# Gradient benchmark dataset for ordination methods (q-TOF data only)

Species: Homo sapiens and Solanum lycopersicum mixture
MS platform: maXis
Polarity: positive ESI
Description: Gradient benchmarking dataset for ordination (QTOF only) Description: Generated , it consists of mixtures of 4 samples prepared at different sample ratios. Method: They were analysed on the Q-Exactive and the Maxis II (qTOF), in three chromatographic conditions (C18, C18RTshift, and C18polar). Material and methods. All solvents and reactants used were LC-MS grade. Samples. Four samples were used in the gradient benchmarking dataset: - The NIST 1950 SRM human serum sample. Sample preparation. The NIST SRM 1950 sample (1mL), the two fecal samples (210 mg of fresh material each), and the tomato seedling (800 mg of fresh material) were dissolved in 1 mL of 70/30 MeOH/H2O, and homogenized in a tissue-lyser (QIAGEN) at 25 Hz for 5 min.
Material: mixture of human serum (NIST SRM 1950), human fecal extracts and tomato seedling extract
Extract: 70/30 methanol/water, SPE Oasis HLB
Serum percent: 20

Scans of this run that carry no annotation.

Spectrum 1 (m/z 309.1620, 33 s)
      M/Z    height
  84.0856        57
 129.0263       174
 144.0592        55
 151.0431       140
 152.0644        55
 166.0749        55
 169.0535        56
 170.0218        64
 170.0744        56
 171.0808        55
 173.0520       121
 180.0858        55
 181.0490       943
 182.0551       119
 187.0382        52
 191.0894        54
 214.0636        78
 216.0419        62
 220.0370       149
 221.0552        68
 225.0765       664
 226.0801        73
 231.0652       360
 232.0665        71
 242.0577        99
 243.0676        61
 245.0606        77
 246.0504        61
 258.0439        52
 259.0474        64
 260.0670       183
 261.0765        62
 274.0432        69
 275.0923       999
 276.0934        90
 277.0929        56

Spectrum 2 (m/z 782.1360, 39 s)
      M/Z    height
 115.0553        11
 143.0786        12
 144.0816       999
 145.0836       121
 161.1094        80
 622.0290       218
 623.0304        34

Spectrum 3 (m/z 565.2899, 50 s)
      M/Z    height
 107.0508        34
 119.0475       107
 123.0463        85
 124.0494        34
 139.0406        61
 145.0632        53
 147.0441       160
 148.0524        58
 151.0396        70
 161.0647        58
 167.0345        61
 171.0445        40
 174.9666        41
 185.0588        49
 187.0835        52
 189.0561       123
 190.0601        46
 227.0705        58
 231.0618        73
 233.0523        45
 245.0511        58
 249.8012        34
 255.0660        67
 256.0747        52
 258.0524        40
 267.0623        44
 273.0825        48
 275.0560        44
 275.0847        40
 285.0539        42
 285.0754        73
 287.0163        36
 287.0557       132
 299.0610        42
 409.0970        40
 565.2836       999

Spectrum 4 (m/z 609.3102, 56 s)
      M/Z    height
 118.9452        42
 129.0826        35
 135.0820        35
 138.9102        42
 141.8533        36
 177.0519        46
 195.8464        35
 198.1353        36
 214.1225        39
 240.1050        38
 260.1912        41
 273.9868        43
 280.9589        35
 285.2241        36
 302.2005        47
 303.0508       519
 304.0528        78
 314.1394        36
 321.1822        51
 323.2279        49
 330.8584        44
 335.0571        46
 363.0982        37
 369.1393        35
 397.0107        42
 403.0363        52
 409.7449        37
 421.0441        46
 421.9502        45
 433.1603        51
 459.7523        36
 478.0873        41
 531.7462        39
 563.7386        36
 584.0562        39
 609.3115       999

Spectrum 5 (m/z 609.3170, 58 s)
      M/Z    height
 129.0547        12
 303.0493       999
 304.0518       122

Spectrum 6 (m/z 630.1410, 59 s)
      M/Z    height
 140.9842        42
 143.0066        76
 158.9945       117
 161.0169        74
 177.0077        88
 185.0169        50
 201.0060       176
 203.0177        70
 204.0268        50
 219.0154       165
 229.0407        48
 237.0282       103
 275.0411        60
 287.0438        77
 303.0488       999
 304.0464       136
 324.0249       138
 324.9923        44
 325.0295       188
 331.0967       994
 334.0667        82
 340.9944        57
 347.0656        66
 359.0063        68
 365.0737        43
 377.0151       202
 378.0302        54
 395.0254       219
 401.0161        47
 419.0326       108
 433.0358        46
 443.0346        56
 445.0349        46
 485.0352       104
 503.0446       179
 521.0522        56

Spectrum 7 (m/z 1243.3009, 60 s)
      M/Z    height
 303.0474       104
 304.0538        19
 325.0260        11
 331.0984        39
 629.0485        27
 630.0494        12
 630.6202        11
 631.0874        12
 632.9297        12
 632.9786        12
 633.1398       999
 634.1410       307
 635.1461        58
 636.1528        10
 649.1002        25
 951.1470        16

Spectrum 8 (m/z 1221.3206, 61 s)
      M/Z    height
 129.0546        14
 147.0649        22
 303.0489       999
 304.0512       134
 305.0580        20
 465.1005       117
 466.1038        25
 611.1524        16

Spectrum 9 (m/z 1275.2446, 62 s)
      M/Z    height
 289.0345        47
 291.0070        52
 300.9994        44
 303.0206        46
 303.0487        74
 363.0396        59
 414.9988        43
 416.9848       101
 429.0211        67
 440.9896        52
 452.9858        52
 466.9987        45
 482.9957        62
 503.0268       112
 517.0264        79
 519.0212       999
 519.9199        44
 520.0172       167
 521.0275       140
 523.0150        50
 556.9564        43
 593.9376        45
 631.0906        48
 633.1437       201
 634.1280        67
 649.0966        50
 656.0227        46
 657.0113        67
 658.0061       785
 658.9290        50
 659.0056       500
 660.0044       107
 661.0243        44
 665.0774       497
 666.0887       167
 667.0822        81

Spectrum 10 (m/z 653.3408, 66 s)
      M/Z    height
 128.8302        22
 131.0583        24
 145.0743        22
 148.0467        24
 151.0351        22
 152.1036        22
 153.0928        24
 170.9955        24
 203.0006        23
 207.0661        22
 215.0203        25
 216.0694        28
 234.1565        23
 298.0785        22
 305.9760        27
 309.8778        23
 310.2662        22
 321.7651        22
 368.1509        24
 387.8242        22
 396.0999        23
 407.6939        26
 445.1264        23
 455.9771        27
 465.1049        23
 530.7695        22
 540.0179        25
 543.1644        22
 575.4067        25
 587.1334        27
 602.0207        22
 622.0386        54
 633.3610        26
 635.2243        28
 645.0142        26
 653.3317       999

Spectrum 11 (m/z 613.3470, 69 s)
      M/Z    height
  85.0160        46
 139.0611        53
 148.9470        42
 154.8614        49
 155.1608        44
 157.0154        43
 160.1190        44
 239.0292        49
 239.7833        47
 241.1823        45
 247.0537        47
 303.0502       633
 304.0532       142
 306.3569        46
 321.1021        46
 321.1395        46
 335.1680        59
 351.7604        56
 355.0654        53
 405.3582        44
 413.0648        57
 418.7749        50
 428.3369        44
 453.1126        45
 453.4933        51
 488.6988        46
 516.1085        44
 558.0272        56
 571.7963        52
 583.2106        68
 604.1300        49
 610.3116        56
 613.3406       999

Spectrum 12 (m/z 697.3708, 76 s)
      M/Z    height
 125.9894       481
 133.9690       490
 139.0127       357
 162.0074       426
 174.0610       463
 208.8434       362
 208.9048       540
 214.0625       357
 248.9205       412
 256.8262       362
 301.1859       357
 312.6964       353
 317.0853       779
 322.1331       408
 323.2441       371
 329.8542       527
 331.0849       417
 336.7273       399
 338.9868       500
 339.2634       394
 358.2501       444
 366.1258       454
 397.9086       385
 413.4769       362
 415.1345       582
 429.7650       362
 476.8754       394
 502.3146       422
 520.0093       490
 540.0255       357
 597.0188       412
 607.7990       385
 622.0278       999
 623.0225       605
 679.9814       522
 695.0276       412

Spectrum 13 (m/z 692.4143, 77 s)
      M/Z    height
  87.0456        63
 119.0848        78
 133.0813        87
 139.0391        72
 231.0676        65
 242.1328        71
 300.0578        68
 328.0531        65
 333.9435        65
 335.2288        65
 341.1438        83
 358.6717        62
 365.0673        72
 377.0543        63
 393.9720        89
 415.9680        97
 475.9958        83
 477.9891       114
 518.0043        68
 520.0095       110
 540.0045       508
 540.9996       110
 582.0169        86
 602.0237       999
 603.0198       140
 619.4727        66
 622.0306       113
 623.0447        92
 630.9825        65
 647.9858        67
 648.9836        80
 649.4924        73
 649.9812        92
 650.9837        70
 673.9607        90
 675.9658       101

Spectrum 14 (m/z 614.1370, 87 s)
      M/Z    height
 132.0342        96
 140.9900        90
 169.1378       101
 178.0935       106
 186.1160        96
 211.1749       107
 219.0137       183
 235.1908       114
 243.0838       104
 285.7352       100
 287.0585       290
 294.0491        99
 297.0883        98
 300.1020       107
 301.2097       120
 307.0952        93
 308.0314       200
 309.0041       133
 309.0365       100
 325.0518       116
 331.1008       999
 335.1922        95
 337.9980       119
 351.9042        97
 355.1878       122
 356.0947        91
 362.2365        91
 363.8994        91
 372.0535       115
 379.0363       124
 395.3499        91
 408.0294        91
 460.0766        92
 475.0438        99
 483.5457        92
 558.0107       109

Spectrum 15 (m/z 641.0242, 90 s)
      M/Z    height
 159.8268        63
 199.8598        54
 279.9871        57
 287.9460        66
 300.9731        54
 311.8411        54
 334.9410        58
 337.2049        81
 339.2195        58
 340.9484        56
 342.0276        66
 348.9734        63
 416.7206        66
 418.9839        54
 453.9996        57
 455.9832        85
 456.0182        71
 501.9958        81
 517.9996       154
 519.9945        74
 538.0186        73
 540.0023       151
 542.0020        62
 567.0981        63
 578.9653        65
 582.0259       165
 583.0315        62
 584.9646        60
 595.1229        63
 601.8505        60
 602.0242       999
 603.0342       165
 604.0406        54
 617.9653       105
 619.9815        87
 631.0464        68

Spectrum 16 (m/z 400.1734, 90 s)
      M/Z    height
 113.9633        92
 115.9599       248
 133.9709       539
 151.9814        82
 152.0167        71
 152.0710        65
 172.9746        65
 185.9479        65
 186.1342        64
 221.0759        65
 221.1084       999
 222.1119       150
 222.9678        74
 229.9214       140
 246.9296       101
 247.1286       126
 247.9356       150
 248.1298        90
 248.9158        93
 269.0693        80
 271.9283        70
 285.0122        66
 288.9373        80
 290.9310       101
 296.9565        70
 311.9507       135
 321.2031        80
 339.2225       159
 352.1966        79
 355.9510        98
 373.9612        88
 375.9637        77
 393.9727       166
 395.9671       150
 397.9685        76
 400.1723        68

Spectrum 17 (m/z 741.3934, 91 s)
      M/Z    height
  96.0858        45
 134.0913        50
 147.9908        44
 258.1809        45
 264.8038        42
 287.0719        44
 308.2084        52
 354.2679        46
 367.0381        45
 372.3487        57
 382.1317        42
 420.9563        71
 516.8710        59
 529.1183        49
 534.0024        52
 540.0190        52
 547.9240        60
 575.2730        48
 576.3410        44
 602.0402        55
 609.3043        43
 622.0297        87
 697.1188        47
 708.1977        42
 713.9617        46
 741.3885       999

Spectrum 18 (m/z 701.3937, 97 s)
      M/Z    height
 112.8873        55
 130.0871        64
 133.9665        59
 140.0678        52
 144.0683        57
 181.0285        87
 235.2287        81
 301.6911        55
 310.2870        56
 318.1784        53
 329.8515        70
 345.2827        59
 347.8759        55
 358.2364        57
 380.0954        59
 397.0492        53
 426.0777        52
 429.1111        57
 463.9115        67
 518.0869        63
 524.2222        75
 538.8785        55
 540.0068       107
 557.9477        58
 565.1074        58
 574.1265        55
 602.0212        92
 621.9744        63
 622.0268       127
 641.1708        57
 644.0135       389
 645.0284        57
 665.2867        58
 694.9920        63
 695.9436        79
 701.3921       999

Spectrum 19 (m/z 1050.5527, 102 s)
      M/Z    height
 127.0395        21
 145.0517        20
 158.9967        20
 163.0457        27
 187.9978        21
 194.0494        25
 241.0877        21
 253.1987        52
 257.2212        22
 271.2291        21
 281.9461        25
 282.6931        21
 290.8649        21
 296.1024        25
 310.3565        21
 396.3225        22
 412.3187        27
 414.3403        28
 428.3115        26
 431.3295        28
 469.0798        21
 550.0167        20
 576.3860        42
 642.8648        21
 646.7868        21
 723.5895        24
 757.0536        23
1030.5181        43
1031.5173        32
1032.4120        61
1032.5353       999
1033.3055        26
1033.5442       525
1034.5406       187
1035.5508        34
1048.5085        36

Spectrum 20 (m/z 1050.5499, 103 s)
      M/Z    height
 112.0779        47
 145.0460        50
 176.1171        49
 186.0981        40
 242.0322        41
 253.1942        41
 254.2081        37
 275.0875        59
 280.7817        38
 293.2383        49
 310.1230        38
 396.3332        50
 410.0914        45
 413.2927        49
 414.9250        42
 460.1794        43
 466.9915        39
 527.0154        43
 576.9061        41
 593.3828        52
 602.1272        39
 705.4850        42
 729.5366        45
 739.7097        43
 791.5541        39
 851.5443        40
 941.5309        38
1030.5049       105
1032.3281        40
1032.5303       999
1033.3761        50
1033.5242       567
1034.4686        44
1034.5529       246
1035.5542        70
1048.5181        72

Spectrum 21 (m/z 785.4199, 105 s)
      M/Z    height
 114.0140        51
 143.0564        65
 157.0107        52
 162.0582        71
 177.0762        73
 184.0747        53
 187.0698        70
 221.0389        53
 234.9284        58
 249.7211        55
 275.1076        53
 283.0541        57
 311.0540        65
 331.0814       254
 332.0897       116
 348.4244        51
 412.8294        58
 426.6776        55
 446.0870        73
 453.1182        54
 457.8002        59
 462.5135        58
 475.1119        75
 524.0180        55
 556.9318        53
 563.0226        59
 602.2156        60
 615.4854        58
 623.0229        56
 623.1894        55
 637.0807        53
 697.9504        51
 713.9954        56
 785.4193       999

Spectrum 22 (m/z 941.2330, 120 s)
      M/Z    height
 162.1370        47
 177.0564       103
 187.0691        50
 217.1100        74
 219.0118        53
 219.0539        49
 245.2152        45
 261.0517        62
 291.1478        44
 296.8015        42
 301.7603        44
 302.2427        43
 303.8848        42
 309.1017        54
 322.2439        49
 325.0374        48
 325.0663        43
 332.1024        47
 337.2067        44
 349.1109        52
 368.1410        42
 419.7376        44
 419.9970        48
 467.2350        46
 471.0280        49
 477.9889        46
 493.1359        85
 626.0765        48
 639.0491        44
 639.1320        81
 639.1876       230
 640.1867       153
 725.0863        52
 795.1727        46
 813.2078        49
 941.2196       999

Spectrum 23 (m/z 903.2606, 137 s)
      M/Z    height
  95.0521        34
 129.0554        31
 145.0491        38
 167.0075        36
 167.0314       101
 175.0450        33
 175.1229        31
 177.0557       488
 178.0610       119
 189.1022        31
 239.2874        28
 240.8486        27
 245.0788        69
 255.2190        39
 263.1310        31
 282.0745        30
 287.0017        27
 287.0565       999
 288.0562       166
 289.0348        28
 289.0636        30
 291.0875       239
 309.1082        50
 354.1498        30
 396.3217        47
 451.5410        44
 466.9850        31
 563.8299        41
 593.9719        30
 595.1080        37
 596.6495        28
 622.0299        54
 640.9852        30
 760.1107        33
 900.4999       172
 901.4890       121

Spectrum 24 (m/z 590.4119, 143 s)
      M/Z    height
 133.0855        50
 140.1081        68
 147.1187        47
 149.1348        48
 154.1172        53
 161.0078        44
 161.1363        86
 177.1095        48
 181.0479        44
 201.1352        55
 218.1326        43
 222.1385        45
 228.1543        56
 238.0305        51
 253.2002        65
 255.2058       157
 256.2213        69
 270.7947        42
 313.2257        43
 315.1311        43
 321.2206        50
 335.1405        81
 335.1951        44
 337.0979        50
 357.2249        47
 393.0745        44
 400.0612        47
 433.2591        46
 435.2745        87
 544.3699        41
 572.3524        63
 572.3935       175
 573.4243        58
 574.1539        53
 574.3940        56
 590.4068       999

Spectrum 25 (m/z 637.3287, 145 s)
      M/Z    height
 121.0661        28
 134.0911        21
 185.1654        20
 186.1300        24
 210.0833        24
 215.8944        20
 255.2126        49
 277.1121        20
 292.0849        20
 293.0640        22
 295.1108        21
 329.1521        25
 339.1480        20
 343.1653       308
 344.1733       999
 345.1762       195
 346.1899        48
 353.1482        23
 357.1328        21
 357.1517        23
 468.2429        35
 469.2602        95
 470.2679        84
 495.2039        22
 512.2358       100
 513.2482        22
 539.9879        20
 545.3260        21
 547.3674        20
 576.3964        36
 602.0307       105
 622.0269        26
 633.8482        29
 634.3575        29
 635.3203        24
 637.3251       195

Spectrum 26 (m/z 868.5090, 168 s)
      M/Z    height
 416.3532         6
 868.4995       999

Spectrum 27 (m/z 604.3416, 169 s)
      M/Z    height
  87.0403        77
 108.0826        90
 130.0662        71
 133.0885        77
 134.9937        79
 144.0802        86
 175.0413        71
 177.1152       222
 216.9770        79
 219.0156        77
 222.1049        80
 230.1403        71
 243.1171        73
 244.0232        71
 247.0818        82
 283.1823        71
 289.0220        82
 301.1343        78
 303.0185        72
 335.9073        74
 346.9502        72
 350.1880        79
 369.1273        84
 392.0045        83
 395.1583        86
 398.3334        98
 400.8846        72
 414.3336       118
 416.3502       150
 540.0256        74
 568.2419        73
 578.4053        88
 579.4009        75
 604.3391       999

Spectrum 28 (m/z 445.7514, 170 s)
      M/Z    height
  98.0939        13
 100.0775        23
 105.0734        11
 111.0443        11
 121.0646        21
 128.0700        92
 129.0533        16
 133.1004        11
 140.1017        11
 145.0991        12
 147.1171        15
 151.1132        14
 156.0996        13
 158.1182        14
 159.1168        27
 161.1342        56
 204.9845        12
 213.1605        13
 219.0228        11
 253.1962        18
 255.2111        43
 273.2176        87
 276.2262        11
 279.1052        11
 283.2494        11
 334.1679        11
 380.3203        12
 383.2845        25
 398.3392       153
 399.3449        40
 412.3206        23
 428.3153        99
 429.3223        31
 430.3300       999
 431.3332        91
 445.7481        33

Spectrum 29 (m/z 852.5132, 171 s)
      M/Z    height
 850.4902        97
 852.5048       999

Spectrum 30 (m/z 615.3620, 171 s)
      M/Z    height
  89.0578       361
 127.0372        90
 131.0710       151
 133.0854       999
 134.0879       150
 145.0528        84
 166.0897       105
 177.1120       994
 183.0637        77
 197.0770        86
 199.0973        94
 221.1406       179
 239.0708       113
 241.1568        94
 243.1205       193
 265.1664        82
 271.1039        86
 283.1784       178
 293.1754        75
 299.1725        79
 331.0837        79
 347.1678       103
 363.0652        75
 375.2034        79
 376.1999        78
 419.2179        93
 435.2168       119
 479.2579        86
 499.2686        88
 525.2831        86
 569.3149        77
 595.3305        83
 613.3369       135

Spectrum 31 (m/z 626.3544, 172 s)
      M/Z    height
 133.0849        30
 144.0764        12
 177.1136        24
 188.1037        13
 245.9317        12
 289.9430        19
 290.9284        11
 331.9550        11
 351.9638        16
 353.9582        15
 393.9705        30
 394.9745        24
 395.9745        13
 414.9761        14
 415.9686        16
 416.9675        16
 455.9858        14
 456.9879        20
 457.9917        11
 468.2506        10
 475.9995        12
 476.9909        27
 477.9922        18
 478.9917        43
 479.9920        18
 540.0009        40
 541.0054       124
 542.0098        38
 558.0215        13
 559.0183        53
 560.0231        22
 622.0290        60
 623.0299       999
 623.8354        19
 624.0310       309
 626.3470       366

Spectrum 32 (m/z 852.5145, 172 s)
      M/Z    height
 850.4887        10
 852.5044       999

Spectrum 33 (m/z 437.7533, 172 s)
      M/Z    height
  85.0286       275
  97.0311       203
 107.0537       195
 123.1190       192
 127.0373       282
 129.0535       262
 130.9118       217
 148.0704       197
 159.1130       217
 162.1390       195
 163.0410       206
 173.1189       199
 190.8932       181
 197.0700       194
 201.1140       221
 207.1038       216
 237.0306       201
 245.0538       278
 255.1630       201
 266.0934       179
 277.1108       265
 295.1524       188
 310.1003       179
 319.8747       181
 337.2241       186
 339.2187       251
 351.8232       184
 378.8402       182
 380.3213       186
 398.3338       811
 399.3320       201
 400.3491       219
 404.1530       188
 416.3484       999
 417.3500       393
 437.7534       380

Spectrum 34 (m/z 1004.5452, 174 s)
      M/Z    height
  97.0280        15
 115.0407        11
 133.0505        16
 144.1362         8
 163.0595        11
 209.1332         5
 211.0667         6
 223.0580         8
 229.0782         8
 247.0840         8
 254.9226         5
 255.2113        31
 256.2156         7
 259.0767        12
 273.2232        24
 274.2223         9
 295.1032        11
 368.1253         6
 380.3347         6
 383.1862        11
 398.3427        17
 399.3458         6
 405.0675         5
 416.3009         8
 416.3498        76
 417.3525        14
 435.2782        14
 560.3790         6
 578.3973        23
 579.4083         8
 843.4988         5
 872.4880         9
 873.4985         8
 986.5206         8
1002.5371         6
1004.5352       999

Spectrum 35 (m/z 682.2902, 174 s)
      M/Z    height
 119.0545        14
 127.0520        14
 147.0452        93
 148.0456        18
 151.0732        12
 161.0571        22
 161.0942        14
 175.0356        37
 177.0353        23
 177.0559        32
 178.0562        16
 179.0694       107
 180.0746        18
 207.0654       272
 208.0686        59
 221.0807       999
 222.0556        14
 222.0853       128
 240.9067        13
 251.0707        16
 263.1255        15
 268.2415        13
 270.0713        14
 301.1741        12
 303.1113        13
 321.1196        16
 403.1329        32
 440.0898        12
 508.0543        13
 547.3275        13
 622.0254        23
 623.2111        70
 624.2299        28
 625.2153        14
 649.2903        16
 682.2889        35

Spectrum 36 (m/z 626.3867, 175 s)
      M/Z    height
  89.0591        46
 133.0859        62
 177.1124        32
 269.9356        19
 289.1523        18
 289.9464        19
 301.1552        36
 329.1496        23
 331.9526        41
 343.1610        49
 344.1720       100
 345.1733        41
 393.9722        24
 394.9686        27
 413.9784        22
 414.9782        21
 415.9722        25
 456.9908        39
 468.2493       240
 469.2527        93
 470.2469        26
 477.0004        29
 477.9913        42
 478.9904        51
 479.9886        24
 540.0042        49
 541.0075       113
 542.0135        45
 559.0239        51
 560.0248        22
 593.3320       166
 594.3353        66
 595.3397        26
 622.0251        44
 623.0308       999
 624.0326       360

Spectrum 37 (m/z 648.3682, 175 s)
      M/Z    height
  89.0611        30
 131.0670        31
 133.0862       202
 146.9926        24
 166.0934        35
 177.0586        24
 177.1124       138
 180.0983        29
 188.0987        45
 221.1390        47
 259.1062        23
 265.1656        28
 305.1536        36
 309.1938        31
 331.1703        33
 373.1301        30
 392.1908        27
 522.2478        25
 540.6098        25
 613.3379        23
 621.7886        23
 639.3625        25
 645.3502        37
 645.8101        25
 645.8564        46
 646.2406        24
 646.3583        31
 648.3597       999

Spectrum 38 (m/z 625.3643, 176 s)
      M/Z    height
 245.9363        10
 289.9425        13
 301.1544        13
 331.9539        27
 343.1671        10
 344.1712        31
 351.9613        14
 393.9701        42
 413.9781        23
 415.9728        20
 455.9857        37
 457.9827        11
 468.2477        54
 469.2537        21
 475.9929        33
 477.9891        58
 478.9890        15
 540.0061       147
 541.0081        42
 558.0159        49
 559.0165        13
 593.3322        35
 594.3321        21
 622.0270       999
 623.0302       309

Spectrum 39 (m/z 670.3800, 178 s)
      M/Z    height
  89.0575        18
 113.0596        22
 126.0914        16
 133.0850       101
 144.0744        31
 166.0889        29
 177.1123        91
 178.1196        23
 179.1251        17
 180.1008        19
 221.1351        43
 254.1404        18
 283.1750        17
 345.1896        17
 383.1256        32
 399.0956        17
 401.1356        48
 479.2521        16
 481.2670        21
 508.2123        82
 509.2210        26
 523.2719        18
 595.3416        26
 602.0178        23
 613.3239        20
 622.0302        26
 633.2943        74
 634.2896        34
 657.3765        17
 667.8686        23
 668.3738        30
 670.3724       999

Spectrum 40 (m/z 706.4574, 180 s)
      M/Z    height
 123.0458         8
 124.0552        10
 128.0660         8
 178.0863         9
 200.1057         8
 205.0862         9
 219.1061         8
 237.0797         9
 243.0654         8
 249.1330        12
 291.8007        10
 329.0670         9
 331.1311        11
 339.2402         8
 342.0811         9
 356.1639         9
 416.3426        12
 436.9954         9
 440.2704         8
 475.9133         8
 476.9785         8
 486.0495         8
 493.1572         8
 524.1761        10
 562.3049         8
 578.7372         8
 591.2976         8
 595.3497         9
 631.0570         8
 633.2713        13
 644.0175        21
 646.0193         8
 647.1713         8
 658.2465         9
 704.4327        54
 706.4502       999
